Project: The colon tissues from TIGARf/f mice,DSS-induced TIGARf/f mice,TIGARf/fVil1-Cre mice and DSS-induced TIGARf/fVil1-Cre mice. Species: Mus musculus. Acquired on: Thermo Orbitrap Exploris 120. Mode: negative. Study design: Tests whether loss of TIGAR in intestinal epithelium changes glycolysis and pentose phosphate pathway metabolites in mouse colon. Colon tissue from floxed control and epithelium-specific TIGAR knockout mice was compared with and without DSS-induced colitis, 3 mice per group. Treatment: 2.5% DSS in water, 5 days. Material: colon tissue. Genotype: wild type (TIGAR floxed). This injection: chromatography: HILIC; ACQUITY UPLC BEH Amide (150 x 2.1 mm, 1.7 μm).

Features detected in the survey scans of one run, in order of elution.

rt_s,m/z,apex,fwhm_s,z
60,420.2752,3.3e5,1,-
60,481.1235,3.0e5,2,-
60,237.1497,2.5e5,2,-
60,180.0665,2.0e5,1,-
60,241.1445,2.0e5,8,-
60,376.1560,1.4e5,1,-
60,272.0929,1.2e6,1,1
60,177.0921,4.9e5,1,-
60,659.3425,3.7e5,2,-
60,403.1947,3.4e5,2,-
60,645.3266,3.2e5,2,-
60,475.3273,2.6e5,1,-
60,369.1270,2.4e5,2,-
60,112.0153,1.3e5,5,-
60,372.2747,1.3e5,1,-
61,337.1845,5.2e5,5,-
61,440.1594,3.3e5,1,-
61,413.1401,3.0e5,1,-
61,441.1574,3.0e5,1,-
61,459.2418,2.1e5,1,-
61,273.1344,1.8e5,7,-
61,491.1489,1.7e5,2,-
61,490.1931,1.6e5,1,-
61,193.0870,1.4e5,4,-
61,337.0389,1.4e5,5,-
61,196.9943,1.4e5,7,-
61,573.1520,1.4e5,2,-
61,286.0722,1.3e5,2,-
61,83.0251,1.3e5,7,-
61,202.0090,7.4e5,1,-
61,179.0714,7.0e5,1,-
61,166.0509,6.9e5,2,-
61,160.9566,6.4e5,1,-
61,351.0176,3.6e5,1,-
61,669.2784,3.6e5,1,-
61,162.9537,3.6e5,1,-
61,198.9042,3.2e5,10,-
61,167.0098,2.3e5,3,-
61,386.3270,2.2e5,1,-
61,163.0765,1.8e5,1,-
61,361.1489,1.6e5,1,-
61,507.3690,1.6e5,1,-
61,557.2014,4.1e5,1,1
61,412.3426,3.7e5,1,-
61,213.9638,3.0e5,2,-
61,384.3115,3.0e5,1,-
61,642.2254,2.6e5,1,-
61,563.2354,2.1e5,1,-
61,94.9807,2.1e5,7,-
61,524.3224,2.0e5,1,-
61,325.3111,1.9e5,2,-
61,166.9937,1.7e5,7,-
61,495.1392,1.3e5,2,-
61,631.3107,1.2e5,2,-
61,382.1300,4.3e5,3,-
61,382.2957,3.0e5,2,-
61,461.1587,2.3e5,3,-
61,557.3362,2.2e5,1,-
61,444.3116,2.1e5,1,-
61,111.0201,2.1e5,1,-
61,171.0218,1.7e5,4,-
61,271.9404,1.6e5,6,-
61,428.3378,1.5e5,3,-
61,351.2324,1.4e5,4,-
62,323.1687,4.8e5,6,-
62,161.0356,2.4e5,1,-
62,304.2281,2.1e5,2,-
62,169.0870,2.0e5,2,-
62,102.9859,2.0e5,2,-
62,322.2388,1.8e5,1,-
62,241.0870,5.3e5,2,-
62,243.1027,4.1e5,2,1
62,155.0714,2.3e5,2,-
62,260.0598,1.3e5,4,-
62,152.0353,7.8e5,2,-
62,385.1651,4.9e5,3,1
62,170.9791,2.6e5,1,-
62,534.1978,2.6e5,1,1
62,735.3048,1.8e5,1,-
62,373.0447,1.5e5,4,-
62,261.0074,1.5e5,2,-
63,149.0096,6.3e5,2,-
63,379.2486,3.1e5,2,1
63,397.2590,3.1e5,2,-
63,281.1430,2.7e5,2,1
63,166.0404,2.6e5,1,-
63,135.0451,2.4e5,1,-
63,291.0910,2.3e5,1,-
63,271.1550,1.6e5,2,-
63,167.0379,1.6e5,2,-
63,377.1391,1.4e5,1,1
63,449.1734,7.9e5,2,1
63,697.1773,7.9e5,2,1
63,529.3050,6.6e5,1,1
63,233.9714,6.4e5,2,-
63,317.1610,4.1e5,2,1
63,680.1621,3.1e5,2,1
63,700.1521,2.6e5,1,-
63,276.9430,2.1e5,5,-
63,442.2916,2.1e5,5,-
63,149.0608,2.0e5,3,-
63,459.2020,1.8e5,2,-
63,154.0146,1.8e5,2,-
63,669.4374,1.5e5,2,-
63,479.2830,1.3e5,1,-
63,172.9579,2.9e5,6,-
63,367.0326,1.7e5,2,-
63,240.1030,1.6e5,1,-
63,254.9610,1.6e5,3,-
63,435.1513,1.5e5,1,-
63,176.0717,1.4e5,5,-
63,411.3176,1.4e5,6,-
63,185.1547,3.3e5,3,-
63,358.9455,2.6e5,3,-
63,296.9800,2.2e5,1,-
63,227.1078,2.1e5,1,-
63,170.0281,1.8e5,1,-
63,294.0055,1.6e5,1,-
63,80.9652,1.4e5,2,-
64,421.1409,3.0e5,1,-
64,179.0238,2.1e5,3,-
64,428.1704,4.1e5,2,-
64,475.3426,3.9e5,2,1
64,475.2611,3.0e5,2,1
64,333.1560,2.4e5,2,-
64,489.2770,1.8e5,1,-
64,335.0231,1.6e5,1,-
64,225.9945,1.3e5,5,-
64,283.1104,6.8e5,1,-
64,283.1374,5.2e5,3,1
64,515.3372,3.7e5,2,1
64,385.2354,3.4e5,2,-
64,201.9431,2.6e5,7,-
64,168.0302,2.2e5,2,-
64,124.0016,2.2e5,7,-
64,235.0827,1.5e5,2,-
64,269.2121,1.4e5,3,-
64,402.9995,1.3e5,6,-
65,144.0455,7.4e5,2,-
65,448.1739,5.9e5,2,-
65,387.3265,4.3e5,1,1
65,231.9435,3.4e5,7,-
65,385.3106,3.1e5,2,1
65,225.9268,2.3e5,8,-
65,559.2915,1.5e5,2,-
65,433.3159,1.2e5,3,-
65,153.0227,6.3e5,2,-
65,428.1845,5.8e5,2,1
65,421.1558,3.3e5,2,1
65,501.3583,2.9e5,2,1
65,208.0727,2.4e5,2,-
65,291.2329,2.4e5,2,-
65,447.3457,2.0e5,1,-
65,430.3533,1.6e5,2,-
65,505.1350,1.2e6,2,1
65,253.1431,1.1e6,4,-
65,573.3315,3.6e5,2,1
65,328.7644,3.1e5,1,-
65,488.1195,2.8e5,2,-
65,523.3017,2.0e5,1,-
65,256.1169,1.5e5,3,-
65,481.0905,1.5e5,1,-
65,135.0452,1.1e6,2,-
65,223.0283,9.7e5,2,-
65,324.1065,8.3e5,2,1
65,441.2986,8.0e5,2,1
65,154.0635,7.1e5,1,-
65,297.1133,5.3e5,1,-
65,101.0608,4.1e5,3,-
65,439.2830,4.0e5,2,1
65,241.0871,3.7e5,1,-
65,330.7622,3.3e5,1,-
65,361.3122,3.2e5,2,-
65,167.1441,2.9e5,2,-
65,351.3263,2.3e5,2,-
65,182.0584,2.2e5,2,-
65,213.1860,2.2e5,3,-
65,403.1345,2.0e5,1,-
65,261.0881,1.7e5,2,-
65,360.1083,1.5e5,1,-
65,224.0277,1.5e5,2,-
66,339.3267,6.0e5,2,1
66,403.2121,4.5e5,1,1
66,419.3140,4.3e5,2,1
66,470.1818,2.7e5,2,1
66,789.5220,2.2e5,2,1
66,343.1910,2.1e5,1,-
66,574.4512,1.3e5,1,-
66,501.3191,1.3e5,1,-
66,495.2701,9.9e5,1,1
66,150.0019,4.9e5,1,-
66,437.2669,3.0e5,1,-
66,577.2736,2.7e5,1,-
66,415.2836,2.6e5,2,-
66,209.9900,2.1e5,3,-
66,286.0833,1.9e5,1,-
66,240.9695,1.3e5,7,-
66,429.2408,6.5e5,1,-
66,146.0248,4.6e5,1,-
66,226.1813,3.9e5,1,-
